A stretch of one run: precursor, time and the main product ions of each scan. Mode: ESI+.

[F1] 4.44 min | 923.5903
590.3547 <100>
491.2823 <90>
679.4053 <79>
309.1648 <68>
509.2927 <65>
408.2402 <64>
608.3655 <40>
591.3581 <38>
680.4075 <33>
492.2844 <24>
281.1678 <21>
510.2964 <18>
921.5480 <17>
792.4922 <16>
609.3677 <16>
409.2426 <15>
310.1673 <13>
196.0698 <12>
272.1409 <10>
380.2437 <10>
681.4161 <8>
793.4931 <8>
385.2331 <7>
592.3583 <7>
201.0961 <7>
267.1892 <6>
282.1665 <6>
371.2200 <6>

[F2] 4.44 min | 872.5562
327.2137 <100>
440.3053 <93>
320.1453 <57>
553.3940 <27>
441.3078 <24>
328.2169 <18>
321.1471 <11>
86.0492 <11>
554.3990 <10>
433.2389 <8>
155.0475 <6>
214.1196 <5>
438.2907 <5>
325.1994 <4>

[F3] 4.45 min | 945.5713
945.5726 <100>
393.2410 <4>
832.4861 <4>
534.3264 <2>
833.4878 <2>
591.3582 <2>
492.2819 <1>
680.4116 <1>
633.3997 <1>
681.4109 <1>
352.2124 <1>
309.1634 <1>
491.2832 <1>
211.1191 <1>
451.2869 <1>
943.5049 <1>
590.3514 <1>
239.1177 <1>
408.2419 <1>
310.1975 <1>
942.5267 <1>
509.2969 <1>
592.3612 <1>
510.2890 <1>
793.4986 <1>
86.0481 <1>
679.4058 <1>

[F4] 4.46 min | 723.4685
325.1978 <100>
438.2896 <74>
173.0609 <43>
86.0488 <39>
439.2928 <19>
326.2007 <17>
297.1996 <14>
551.3782 <9>
286.1583 <8>
412.2354 <5>
483.2766 <5>
410.2945 <4>

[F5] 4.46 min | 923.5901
590.3544 <100>
491.2826 <85>
679.4054 <78>
309.1652 <59>
408.2405 <57>
509.2933 <51>
608.3649 <37>
591.3578 <34>
680.4088 <26>
492.2842 <21>
510.2961 <17>
281.1670 <16>
409.2428 <15>
792.4908 <14>
609.3708 <13>
196.0679 <12>
310.1691 <12>
272.1423 <10>
380.2425 <9>
592.3600 <8>
681.4067 <7>
516.3367 <6>
201.0982 <6>
793.4995 <6>
921.5493 <6>
385.2366 <5>
282.1652 <5>
465.2664 <5>

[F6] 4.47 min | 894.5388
894.5399 <100>
747.4659 <6>
483.2784 <4>
892.5301 <2>
327.2162 <2>
412.2365 <2>
440.3079 <2>
465.3383 <2>
320.1450 <2>
596.3680 <2>
352.2499 <1>
748.4749 <1>
441.3111 <1>
328.2155 <1>
239.1545 <1>
578.4248 <1>
86.0485 <1>
484.2783 <1>
136.0400 <1>
413.2409 <1>
891.5261 <1>
394.2253 <1>
216.0771 <1>
466.3360 <1>
652.3254 <1>
597.3591 <1>
442.3056 <1>
185.1011 <1>

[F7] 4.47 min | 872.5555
327.2130 <100>
440.3055 <94>
320.1456 <41>
553.3954 <26>
441.3086 <23>
328.2169 <20>
86.0485 <10>
554.3990 <9>
433.2365 <8>
321.1483 <7>
214.1178 <6>
319.1617 <6>
155.0478 <5>

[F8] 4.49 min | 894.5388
894.5397 <100>
747.4666 <6>
465.3392 <3>
352.2477 <2>
748.4662 <2>
327.2141 <2>
320.1465 <2>
892.5219 <2>
440.3054 <2>
441.3064 <1>
328.2153 <1>
239.1523 <1>
483.2791 <1>
86.0484 <1>
891.5118 <1>
578.4285 <1>
466.3391 <1>
554.3927 <1>
321.1489 <1>
596.3646 <1>
433.2348 <1>
892.4267 <1>

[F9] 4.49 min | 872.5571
327.2136 <100>
440.3049 <86>
320.1454 <47>
441.3082 <22>
553.3944 <21>
328.2171 <19>
86.0488 <12>
433.2361 <8>
321.1484 <8>
554.3955 <7>
155.0475 <6>
214.1186 <5>

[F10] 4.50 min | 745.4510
745.4511 <100>
636.3632 <4>
412.2352 <4>
483.2753 <3>
95.9997 <2>
394.2209 <2>
743.3925 <2>
313.1613 <2>
195.0615 <2>
688.4300 <2>
421.2368 <1>
545.3699 <1>
742.3504 <1>
742.4149 <1>
534.3250 <1>
295.1463 <1>
185.0977 <1>
308.1387 <1>
120.0397 <1>
413.2385 <1>
743.2840 <1>
637.3659 <1>
437.1892 <1>
519.3453 <1>
689.4396 <1>
235.1211 <1>
87.0518 <1>
337.2225 <1>

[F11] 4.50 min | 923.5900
590.3546 <100>
491.2818 <86>
679.4062 <77>
408.2413 <60>
309.1647 <59>
509.2938 <51>
608.3655 <40>
591.3566 <32>
680.4092 <32>
492.2855 <22>
281.1673 <18>
510.2978 <14>
409.2429 <13>
609.3715 <13>
196.0694 <13>
792.4914 <12>
380.2446 <11>
272.1419 <11>
793.4987 <8>
310.1669 <8>
592.3630 <7>
576.3748 <7>
681.4097 <7>
385.2340 <7>
665.4240 <6>
201.0959 <6>
493.2916 <6>
245.1653 <6>

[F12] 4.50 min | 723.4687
325.1978 <100>
438.2905 <68>
173.0614 <44>
86.0489 <41>
439.2933 <19>
412.2361 <18>
394.2221 <18>
297.2003 <16>
326.2013 <16>
483.2778 <12>
313.1587 <12>
551.3788 <10>
286.1586 <8>
295.1488 <7>
337.2204 <6>
721.3853 <5>
410.2980 <4>
120.0417 <4>

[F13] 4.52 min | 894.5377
894.5388 <100>
465.3372 <9>
352.2464 <8>
892.5242 <7>
320.1462 <5>
747.4659 <5>
239.1521 <4>
578.4304 <3>
748.4675 <3>
437.1892 <3>
327.2113 <2>
891.5251 <2>
483.2731 <2>
195.0596 <2>
86.0493 <2>
441.3107 <2>
353.2499 <2>
211.1521 <2>
433.2350 <2>
584.3312 <2>
891.4738 <2>
892.4027 <2>
581.3012 <1>
136.0399 <1>
321.1488 <1>
240.1542 <1>
440.3020 <1>
328.2171 <1>

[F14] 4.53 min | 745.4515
745.4525 <100>
437.1851 <23>
337.2207 <8>
235.1210 <8>
348.2153 <6>
119.0455 <5>
195.0593 <5>
461.3092 <5>
173.0604 <4>
415.2017 <4>
636.3596 <3>
688.4274 <2>
135.0432 <2>
483.2753 <2>
743.4173 <2>
338.2261 <2>
412.2350 <2>
80.9866 <2>
434.1516 <2>
462.3049 <2>
431.1770 <1>
86.0483 <1>
281.1228 <1>
432.1388 <1>
433.1541 <1>
742.3990 <1>
349.2149 <1>
743.3141 <1>

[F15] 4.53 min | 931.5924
931.5920 <100>
929.5796 <12>
818.5041 <3>
377.1702 <2>
928.5496 <2>
424.3071 <1>
819.4960 <1>
338.1575 <1>
320.1467 <1>
86.0487 <1>
577.3780 <1>
618.3852 <1>
927.5631 <1>
666.4308 <1>
311.2175 <1>
440.3068 <1>
295.1849 <1>
537.3950 <1>
382.2583 <1>
816.4969 <1>
665.4205 <1>
395.2600 <1>
120.0405 <1>
478.3021 <1>
578.3846 <1>
495.3509 <1>
800.4890 <1>
183.1191 <1>

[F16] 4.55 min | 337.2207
337.2216 <100>
150.0941 <20>
335.1316 <10>
309.2029 <10>
335.2062 <8>
80.9839 <8>
321.1178 <7>
281.0893 <6>
93.0247 <6>
268.1216 <6>
245.0815 <6>
268.0788 <6>
210.0648 <6>
266.1007 <6>
292.0902 <6>
251.0642 <5>
296.1071 <5>
280.0802 <5>
202.0778 <5>
307.1042 <5>
258.0858 <5>
265.2078 <5>
293.0940 <5>
95.0083 <5>
242.0909 <5>
311.2166 <5>
123.0428 <4>
309.1436 <4>

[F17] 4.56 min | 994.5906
483.2766 <100>
412.2377 <47>
596.3649 <39>
512.3027 <29>
484.2803 <29>
583.3443 <22>
394.2237 <18>
597.3693 <16>
994.5990 <13>
413.2365 <13>
709.4565 <11>
991.5876 <10>
513.3054 <9>
399.2129 <9>
992.5936 <8>
313.1602 <7>
584.3453 <7>
396.2383 <5>
578.3541 <5>
598.3658 <5>
682.4142 <4>
297.1627 <4>
395.2319 <4>
485.2859 <4>
320.1478 <4>

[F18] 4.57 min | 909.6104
576.3747 <100>
665.4253 <87>
295.1840 <84>
477.3022 <79>
394.2603 <78>
495.3122 <50>
182.0879 <43>
594.3854 <43>
666.4294 <35>
577.3793 <35>
478.3042 <24>
778.5147 <19>
395.2636 <15>
496.3170 <14>
595.3860 <13>
296.1891 <13>
366.2635 <13>
424.3073 <10>
779.5155 <9>
311.2170 <9>
272.1398 <8>
267.1861 <8>
377.1704 <8>
371.2177 <8>
183.0914 <7>
578.3842 <7>
154.0896 <6>
201.0956 <6>

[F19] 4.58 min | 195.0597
138.0294 <100>
195.0599 <31>
110.0290 <24>
123.0031 <12>
139.0324 <7>
83.0117 <5>

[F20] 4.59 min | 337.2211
337.2204 <100>
152.1085 <35>
80.9834 <19>
311.2146 <19>
335.1309 <16>
228.1151 <16>
309.1994 <14>
226.0677 <13>
195.0571 <12>
252.0769 <12>
335.2043 <11>
251.1112 <11>
240.1124 <11>
254.0649 <11>
259.0623 <10>
321.1186 <10>
95.0029 <10>
255.1004 <10>
188.0384 <10>
292.0887 <10>
150.0916 <10>
268.0826 <10>
187.0480 <9>
335.0974 <9>
210.0634 <9>
212.0761 <9>
214.0944 <9>
309.1436 <9>

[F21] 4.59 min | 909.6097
576.3744 <100>
295.1843 <85>
665.4249 <85>
394.2606 <80>
477.3025 <79>
495.3145 <53>
182.0878 <53>
594.3855 <36>
577.3776 <34>
666.4280 <30>
478.3047 <24>
395.2632 <19>
296.1878 <17>
496.3154 <16>
778.5134 <15>
595.3896 <15>
366.2628 <13>
424.3090 <12>
377.1711 <11>
311.2170 <11>
154.0888 <10>
272.1408 <9>
371.2179 <8>
667.4333 <7>
183.0893 <7>
779.5175 <7>
578.3792 <6>
267.1866 <6>

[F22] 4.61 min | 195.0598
138.0296 <100>
195.0603 <31>
110.0292 <22>
123.0031 <12>
139.0329 <6>
83.0119 <4>

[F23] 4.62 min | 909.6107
576.3743 <100>
295.1844 <87>
665.4255 <82>
477.3021 <80>
394.2604 <68>
495.3139 <52>
182.0879 <51>
594.3854 <38>
577.3770 <33>
666.4285 <29>
478.3052 <22>
395.2642 <15>
496.3173 <15>
778.5125 <14>
366.2641 <13>
296.1872 <12>
595.3891 <12>
272.1410 <9>
154.0888 <9>
371.2166 <8>
667.4305 <8>
267.1877 <8>
578.3828 <7>
779.5146 <6>
183.0906 <6>
516.3370 <5>
201.0971 <5>
451.2859 <5>

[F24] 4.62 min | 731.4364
731.4355 <100>
618.3484 <17>
619.3517 <6>
505.2585 <3>
572.3407 <2>
437.2647 <2>
520.3063 <1>
620.3535 <1>
600.3372 <1>
573.3455 <1>

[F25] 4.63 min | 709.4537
394.2245 <100>
295.1484 <67>
465.2662 <42>
395.2271 <22>
296.1509 <14>
466.2664 <12>
72.0295 <12>
183.0838 <10>
157.0993 <9>
366.2274 <8>
185.0989 <7>
245.1637 <7>
254.1291 <5>
171.0808 <5>
578.3546 <4>

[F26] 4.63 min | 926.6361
377.1711 <100>
438.2896 <79>
665.4256 <63>
325.1977 <51>
576.3745 <48>
477.3026 <32>
295.1848 <27>
394.2609 <26>
551.3798 <24>
666.4304 <21>
495.3147 <21>
594.3862 <21>
378.1743 <20>
439.2921 <18>
577.3773 <17>
778.5115 <16>
86.0490 <16>
182.0877 <13>
302.1336 <11>
155.0470 <11>
818.5042 <11>
223.0837 <10>
779.5143 <9>
326.2015 <9>
478.3047 <9>
595.3900 <9>
490.2630 <9>
552.3811 <8>

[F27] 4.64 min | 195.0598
138.0295 <100>
195.0601 <31>
110.0290 <22>
123.0032 <12>
139.0322 <7>
83.0121 <5>
108.9974 <4>

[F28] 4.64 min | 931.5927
931.5929 <100>
377.1713 <5>
438.2902 <3>
325.1990 <3>
818.5067 <3>
378.1745 <3>
439.2920 <2>
86.0488 <1>
326.2022 <1>
928.5663 <1>
551.3791 <1>
666.4277 <1>
577.3790 <1>
819.5079 <1>
552.3794 <1>
929.5704 <1>
576.3745 <1>
478.3067 <1>
295.1855 <1>
302.1327 <1>
490.2618 <1>
155.0471 <1>
395.2636 <1>
667.4335 <1>
665.4274 <1>
927.5612 <1>
394.2596 <1>

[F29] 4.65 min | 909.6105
576.3746 <100>
295.1846 <92>
477.3029 <85>
665.4258 <85>
394.2605 <74>
495.3139 <56>
182.0880 <50>
594.3861 <37>
666.4295 <34>
577.3778 <30>
478.3046 <25>
778.5112 <18>
395.2646 <17>
496.3161 <14>
296.1882 <14>
595.3894 <13>
366.2636 <11>
272.1425 <9>
371.2166 <8>
154.0885 <8>
578.3812 <7>
267.1881 <7>
779.5143 <7>
667.4305 <7>
201.0959 <5>
516.3369 <5>
385.2329 <5>
183.0905 <5>

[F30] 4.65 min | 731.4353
731.4354 <100>
618.3493 <18>
619.3531 <6>
505.2638 <3>
572.3433 <3>
437.2678 <2>
620.3505 <2>
520.3074 <1>
195.0608 <1>
600.3307 <1>
729.3971 <1>
728.4374 <1>
337.2207 <1>

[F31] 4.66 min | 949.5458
949.5468 <100>
947.5663 <6>
406.2616 <3>
519.3502 <3>
320.1471 <2>
293.1689 <2>
377.1696 <2>
903.5341 <2>
295.1839 <1>
378.1746 <1>
516.3470 <1>
520.3547 <1>
403.2627 <1>
909.5515 <1>
632.4379 <1>
438.2876 <1>
439.2923 <1>
407.2604 <1>
325.1980 <1>
946.5891 <1>
311.2172 <1>
946.5399 <1>
904.5276 <1>
424.3091 <1>
86.0490 <1>
321.1451 <1>
433.2348 <1>
945.5591 <1>

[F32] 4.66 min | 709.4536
394.2234 <100>
295.1477 <74>
465.2646 <41>
395.2255 <20>
72.0297 <15>
296.1520 <13>
157.0990 <11>
466.2690 <10>
183.0828 <10>
171.0823 <9>
366.2292 <9>
185.0999 <8>
195.0584 <6>
578.3508 <6>
245.1655 <5>
86.0491 <5>
184.1019 <5>
707.3912 <4>
396.2312 <4>

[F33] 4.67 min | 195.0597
138.0295 <100>
195.0597 <30>
110.0290 <23>
123.0030 <12>
139.0325 <7>
83.0120 <5>

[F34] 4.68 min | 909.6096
576.3743 <100>
295.1847 <83>
477.3016 <78>
665.4253 <75>
394.2607 <68>
182.0876 <56>
495.3131 <52>
577.3773 <36>
594.3868 <35>
666.4278 <25>
478.3047 <22>
395.2644 <17>
778.5123 <15>
296.1883 <14>
595.3883 <12>
496.3159 <12>
366.2652 <10>
154.0887 <8>
267.1882 <7>
371.2188 <7>
272.1406 <7>
385.2328 <6>
779.5164 <6>
667.4287 <6>
201.0960 <6>
183.0901 <5>
309.1657 <5>
282.1646 <4>

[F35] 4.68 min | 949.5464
949.5456 <100>
947.5652 <10>
320.1447 <5>
424.3088 <5>
311.2180 <4>
406.2582 <3>
86.0491 <3>
377.1733 <3>
537.3992 <2>
519.3495 <2>
903.5339 <2>
516.3521 <2>
403.2616 <2>
946.5739 <2>
909.5497 <2>
293.1680 <2>
438.2929 <2>
325.1986 <2>
378.1737 <1>
295.1819 <1>
517.3387 <1>
945.5668 <1>
632.4349 <1>
630.4282 <1>
290.1711 <1>
433.2344 <1>
904.5233 <1>
408.2454 <1>

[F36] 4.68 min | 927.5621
377.1715 <100>
438.2892 <71>
927.5620 <70>
325.1981 <55>
576.3742 <50>
665.4249 <47>
477.3028 <32>
295.1848 <32>
394.2605 <28>
495.3138 <22>
594.3864 <20>
378.1722 <19>
551.3794 <18>
666.4287 <18>
267.1873 <17>
577.3772 <16>
778.5128 <16>
182.0870 <16>
818.5067 <15>
439.2928 <15>
86.0485 <13>
155.0475 <10>
326.2006 <10>
490.2614 <9>
478.3074 <9>
395.2628 <8>
302.1328 <8>
496.3166 <8>

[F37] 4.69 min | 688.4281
688.4297 <100>
591.3762 <11>
545.3650 <6>
195.0589 <3>
478.2859 <3>
477.2911 <2>
592.3687 <2>
432.2760 <2>
376.2137 <2>
447.2522 <2>
196.0674 <2>
348.2125 <2>
685.4055 <2>
325.1368 <1>
269.1468 <1>
183.1216 <1>
546.3779 <1>
686.3847 <1>
573.3667 <1>
120.0389 <1>
574.3668 <1>
456.2432 <1>
685.3665 <1>
686.2423 <1>
184.0444 <1>
449.2603 <1>
479.2866 <1>
364.2080 <1>

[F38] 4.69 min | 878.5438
878.5441 <100>
731.4716 <7>
732.4721 <2>
876.5261 <2>
311.2164 <1>
425.3100 <1>
424.3088 <1>
312.2176 <1>
321.1531 <1>
320.1440 <1>
86.0489 <1>
713.4686 <1>

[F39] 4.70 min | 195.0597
138.0295 <100>
195.0602 <30>
110.0290 <24>
123.0034 <11>
139.0323 <6>
83.0120 <5>

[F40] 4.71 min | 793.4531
793.4529 <100>
646.3801 <16>
647.3849 <5>
791.4744 <3>
337.2600 <2>
648.3893 <1>
320.1471 <1>
342.1328 <1>
321.1504 <1>
568.3036 <1>
195.0597 <1>

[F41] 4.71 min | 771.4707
320.1458 <100>
339.2150 <20>
321.1487 <18>
155.0483 <17>
86.0488 <15>
340.2184 <4>
452.3065 <4>
433.2351 <4>
223.0831 <4>

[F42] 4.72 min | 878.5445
878.5441 <100>
876.4955 <10>
731.4738 <7>
732.4694 <3>
195.0598 <2>
320.1474 <2>
86.0479 <2>
876.3921 <1>
311.2155 <1>
875.4374 <1>
733.4794 <1>
183.1244 <1>
325.1964 <1>
538.4106 <1>
245.1626 <1>
478.2818 <1>
229.1363 <1>
424.3060 <1>
425.3091 <1>
261.1379 <1>
465.2638 <1>
591.3693 <1>
875.3358 <1>
137.0257 <1>
312.2170 <1>
876.9512 <1>
211.1153 <1>
233.1402 <1>

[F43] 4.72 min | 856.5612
311.2170 <100>
424.3099 <89>
320.1448 <39>
537.4003 <26>
425.3123 <22>
86.0483 <17>
312.2202 <14>
433.2375 <12>
155.0474 <11>
321.1497 <9>
198.1221 <9>
227.1510 <8>
302.1313 <6>
538.3973 <5>
854.5002 <5>
426.3131 <5>
396.3132 <5>
274.1343 <4>
184.0422 <4>
403.1876 <4>

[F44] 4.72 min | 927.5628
927.5601 <100>
377.1711 <35>
438.2890 <26>
325.1968 <18>
576.3732 <13>
665.4254 <12>
267.1863 <11>
925.5090 <9>
295.1851 <8>
477.3003 <8>
394.2616 <8>
378.1747 <7>
439.2941 <6>
495.3155 <6>
666.4291 <6>
594.3798 <6>
551.3782 <6>
86.0482 <5>
577.3762 <5>
182.0882 <4>
302.1344 <4>
818.5056 <4>
490.2627 <4>
155.0484 <3>
778.5082 <3>
591.3688 <3>
320.1483 <3>
814.4677 <3>

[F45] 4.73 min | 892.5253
892.5253 <100>
745.4528 <7>
746.4555 <3>
320.1464 <2>
295.1850 <1>
438.2905 <1>
439.2924 <1>
182.0883 <1>
325.1971 <1>
747.4537 <1>
326.2004 <1>
321.1501 <1>
477.3028 <1>
576.3729 <1>

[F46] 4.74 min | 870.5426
438.2894 <100>
320.1457 <85>
325.1978 <79>
439.2926 <25>
551.3786 <25>
86.0488 <20>
319.1613 <17>
321.1492 <16>
326.2010 <14>
155.0477 <12>
433.2375 <9>
552.3823 <9>
297.2003 <8>
410.2934 <4>

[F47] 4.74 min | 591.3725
591.3722 <100>
478.2845 <53>
365.1925 <15>
479.2901 <13>
432.2731 <5>
480.2863 <3>
313.2589 <3>
195.0581 <3>
319.1877 <3>
366.1939 <2>
347.1848 <2>
380.2457 <2>

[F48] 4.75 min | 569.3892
86.0490 <100>
313.2587 <42>
245.1645 <41>
325.1972 <28>
184.1048 <11>
297.2007 <10>
195.0603 <10>
132.0627 <8>
567.2931 <7>
87.0536 <7>
326.2041 <6>
80.9847 <5>
199.1519 <5>
566.2894 <5>
184.0469 <5>
246.1675 <4>
154.9758 <4>
239.2159 <4>

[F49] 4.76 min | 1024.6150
1024.6165 <100>
670.4036 <1>
911.5342 <1>
759.4519 <1>
760.4548 <1>
912.5347 <1>
488.2922 <1>
589.3443 <1>
671.4027 <1>
571.3321 <1>
1022.6027 <1>
388.2149 <1>
325.1974 <1>
389.2158 <1>
487.2849 <1>
780.4935 <1>
669.3988 <1>
570.3258 <1>
438.2878 <1>

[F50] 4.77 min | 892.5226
892.5233 <100>
745.4507 <7>
746.4557 <3>
320.1450 <1>
438.2898 <1>
439.2924 <1>
325.1971 <1>
747.4559 <1>
321.1480 <1>
326.2015 <1>

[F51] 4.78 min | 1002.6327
669.3984 <100>
570.3273 <89>
758.4490 <81>
487.2862 <74>
388.2130 <69>
588.3389 <59>
670.4028 <38>
687.4110 <38>
275.1196 <35>
759.4512 <34>
571.3314 <31>
488.2908 <21>
178.0557 <19>
589.3398 <18>
871.5364 <17>
389.2157 <16>
1000.5858 <16>
688.4132 <15>
360.2169 <12>
999.5757 <11>
459.2923 <10>
872.5394 <10>
760.4581 <10>
272.1416 <10>
371.2176 <9>
590.3504 <8>
671.4059 <8>
320.1447 <7>

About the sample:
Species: Paenibacillus peoriae
MS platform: impact HD
Preparation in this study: Extraction with 50% methanol-water; UPLC with Kinetex 1.7 um C18 column (50x2.1 mm); Bruker Maxis Impact Q-TOF, ESI positive mode, MS/MS.
Time: day 0
Material: ground coffee culture extract
Extract: 50% methanol in water
Title: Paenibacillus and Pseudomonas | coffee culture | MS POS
